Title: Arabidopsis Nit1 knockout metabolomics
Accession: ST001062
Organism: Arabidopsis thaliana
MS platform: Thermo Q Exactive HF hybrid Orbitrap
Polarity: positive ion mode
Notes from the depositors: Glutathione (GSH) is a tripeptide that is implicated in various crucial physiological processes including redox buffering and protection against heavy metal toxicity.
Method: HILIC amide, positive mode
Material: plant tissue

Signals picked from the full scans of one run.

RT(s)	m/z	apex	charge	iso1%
134	432.2595	1.9e6	1	24
134	409.1836	1.7e6	-	-
134	406.2337	1.4e6	-	-
134	103.9556	2.0e6	-	-
134	121.9663	1.7e6	-	-
134	105.9538	1.1e6	-	-
134	123.9645	7.5e5	-	-
135	208.1415	7.0e6	-	-
135	165.1276	6.9e6	1	12
135	136.0619	6.8e6	1	4
135	180.0868	6.6e6	1	6
135	387.2017	6.0e6	1	23
135	189.1275	4.5e6	-	-
135	183.1382	3.7e6	1	11
135	107.0856	3.7e6	1	9
135	123.0442	2.5e6	-	-
135	85.0285	2.5e6	-	-
135	147.1169	2.4e6	1	12
135	149.0962	2.4e6	1	12
135	307.0791	2.2e6	1	29
135	123.0805	2.1e6	-	-
135	323.0530	1.9e6	-	-
135	425.1575	1.8e6	-	-
135	74.5225	1.8e6	-	-
135	97.0286	1.7e6	-	-
135	127.0391	1.6e6	-	-
135	163.0602	1.3e6	-	-
135	92.0370	1.3e6	-	-
135	105.0700	1.2e6	-	-
135	330.1550	1.2e6	-	-
135	74.5239	1.1e6	-	-
135	360.0190	1.1e6	-	-
135	488.2495	1.0e6	1	25
135	151.0755	9.5e5	-	-
135	437.1212	9.0e5	-	-
135	179.1432	8.3e5	-	-
135	393.1889	1.6e6	1	23
135	421.1474	1.1e6	-	-
136	409.1627	1.6e6	-	-
137	526.2652	1.7e6	1	31
137	149.1327	2.8e6	1	14
137	280.1394	2.3e6	1	15
137	135.0805	2.2e6	1	11
137	404.1557	1.9e6	-	-
137	416.2647	1.9e6	1	24
137	121.1013	1.6e6	-	-
137	263.1128	1.4e6	1	14
137	245.1022	1.3e6	-	-
137	101.0599	1.3e6	-	-
137	310.1322	1.3e6	-	-
137	233.1652	1.2e6	-	-
137	227.1279	1.0e6	-	-
137	206.0663	9.7e5	-	-
137	173.1327	8.4e5	-	-
137	163.1482	8.2e5	-	-
137	353.1962	7.6e5	1	11
139	224.0767	6.9e6	-	-
139	170.1177	6.4e6	-	-
139	282.1551	6.0e6	1	11
139	376.1970	1.7e6	1	17
139	388.2334	9.2e5	1	28
139	189.0760	7.9e5	-	-
139	366.2127	3.6e6	1	17
139	197.1175	1.4e6	1	14
139	186.0763	1.3e6	1	13
139	385.1861	1.1e6	1	24
140	88.0758	3.1e6	-	-
141	268.1394	1.3e6	-	-
141	274.1289	8.4e5	-	-
141	102.0551	6.9e6	-	-
141	319.1503	3.3e6	1	14
141	127.0503	1.7e6	-	-
141	187.1331	1.1e6	1	9
142	130.1592	6.6e6	1	9
142	242.0873	3.6e6	1	9
142	439.2231	1.9e6	1	30
142	175.1483	1.4e6	1	15
142	189.0396	1.3e6	-	-
142	146.0602	1.2e6	-	-
142	170.0813	1.0e6	-	-
142	207.0767	9.2e5	-	-
142	157.0973	7.9e5	-	-
142	156.1021	7.7e5	-	-
144	116.1435	1.3e6	1	7
144	173.0712	5.4e6	-	-
144	243.0977	2.2e6	1	11
144	418.2076	1.7e6	1	26
144	238.1804	1.3e6	-	-
144	188.0919	1.0e6	-	-
145	288.1445	6.9e6	1	13
145	239.0917	5.9e6	1	11
145	431.3928	5.5e6	1	26
145	91.0544	2.5e6	1	7
145	316.1394	1.5e6	-	-
145	239.1281	1.2e6	1	9
145	207.1785	9.2e5	-	-
146	251.0916	5.9e6	1	14
146	158.0272	4.6e6	1	8
146	77.5395	3.0e6	-	-
146	77.5410	1.8e6	-	-
146	309.1577	1.6e6	-	-
146	103.0577	1.6e6	-	-
146	144.1385	1.3e6	-	-
146	214.0778	8.4e5	-	-
146	214.1016	7.5e5	-	-
147	130.1592	3.3e6	-	-
147	214.0803	7.9e5	-	-
148	127.0503	7.0e6	-	-
148	118.0652	3.1e6	-	-
148	257.1022	3.1e6	1	11
148	283.1213	2.2e6	1	13
148	155.0704	1.9e6	1	8
148	121.0683	1.7e6	-	-
148	183.0654	1.5e6	1	12
148	464.2131	1.3e6	1	29
148	147.0443	1.2e6	-	-
148	109.0432	1.0e6	-	-
148	310.0241	1.0e6	-	-
148	137.0599	9.3e5	-	-
148	300.1479	8.5e5	-	-
148	362.1449	9.3e5	-	-
150	403.3614	6.9e6	1	25
150	176.0708	3.6e6	-	-
150	101.0599	1.7e6	-	-
150	149.1366	1.6e6	-	-
150	136.0619	1.3e6	-	-
150	124.0871	9.8e5	-	-
150	225.0753	9.3e5	-	-
150	284.1495	8.6e5	-	-
150	171.0765	7.7e5	-	-
150	202.0712	7.5e5	-	-
150	122.0966	8.7e5	-	-
150	214.1474	8.3e5	-	-
151	302.1601	3.4e6	1	14
151	369.1912	2.1e6	-	-
151	431.3927	1.8e6	1	25
151	300.0930	1.3e6	-	-
151	161.0446	9.7e5	-	-
151	105.0337	8.6e5	-	-
152	254.1390	3.6e6	1	14
152	164.0741	2.3e6	-	-
152	266.1602	1.6e6	-	-
152	144.1385	1.5e6	-	-
152	532.2182	7.6e5	-	-
152	97.0286	1.4e6	-	-
153	271.1655	3.2e6	1	14
153	223.1331	2.7e6	-	-
153	145.0497	2.3e6	1	11
153	123.0442	1.7e6	-	-
153	101.0599	1.7e6	-	-
153	85.0285	1.6e6	-	-
153	163.0602	1.2e6	-	-
153	280.1395	1.1e6	-	-
153	112.0394	9.7e5	-	-
153	285.0972	5.3e6	1	14
153	368.0837	5.0e6	1	14
153	165.1276	4.4e6	1	12
153	119.0527	4.4e6	-	-
153	387.2018	3.7e6	-	-
153	189.1276	2.9e6	1	15
153	183.1382	2.4e6	1	13
153	107.0857	2.3e6	-	-
153	147.1169	1.8e6	1	13
153	149.0963	1.5e6	-	-
153	167.1068	1.4e6	-	-
153	123.0806	1.4e6	-	-
153	92.0370	1.3e6	-	-
153	121.1013	1.0e6	-	-
153	184.0606	1.0e6	-	-
153	268.1394	9.6e5	-	-
153	323.0533	9.4e5	-	-
153	305.1500	9.4e5	1	16
153	449.1447	9.0e5	1	24
153	307.0791	8.7e5	-	-
153	151.0755	7.5e5	-	-
154	153.1388	1.2e6	-	-
154	425.1577	7.8e5	1	23
154	403.3616	1.7e6	1	23
155	388.2010	2.1e6	-	-
155	322.1864	1.3e6	-	-
155	238.1157	1.2e6	-	-
155	234.1339	2.0e6	1	8
155	132.1020	1.9e6	-	-
156	133.1013	6.5e6	1	11
156	137.0963	3.8e6	-	-
156	359.1705	3.5e6	1	15
156	298.0561	1.3e6	1	14
156	404.1557	1.2e6	-	-
156	138.0551	9.0e5	-	-
156	135.0806	8.9e5	-	-
156	298.1864	3.9e6	1	13
156	120.0446	2.3e6	-	-
156	535.1816	1.9e6	-	-
156	203.1579	1.8e6	-	-
156	808.3029	1.1e6	-	-
156	190.1076	9.1e5	-	-
157	281.1598	1.8e6	-	-
157	119.1068	1.5e6	-	-
157	266.2442	1.2e6	-	-
157	532.2183	1.1e6	1	33
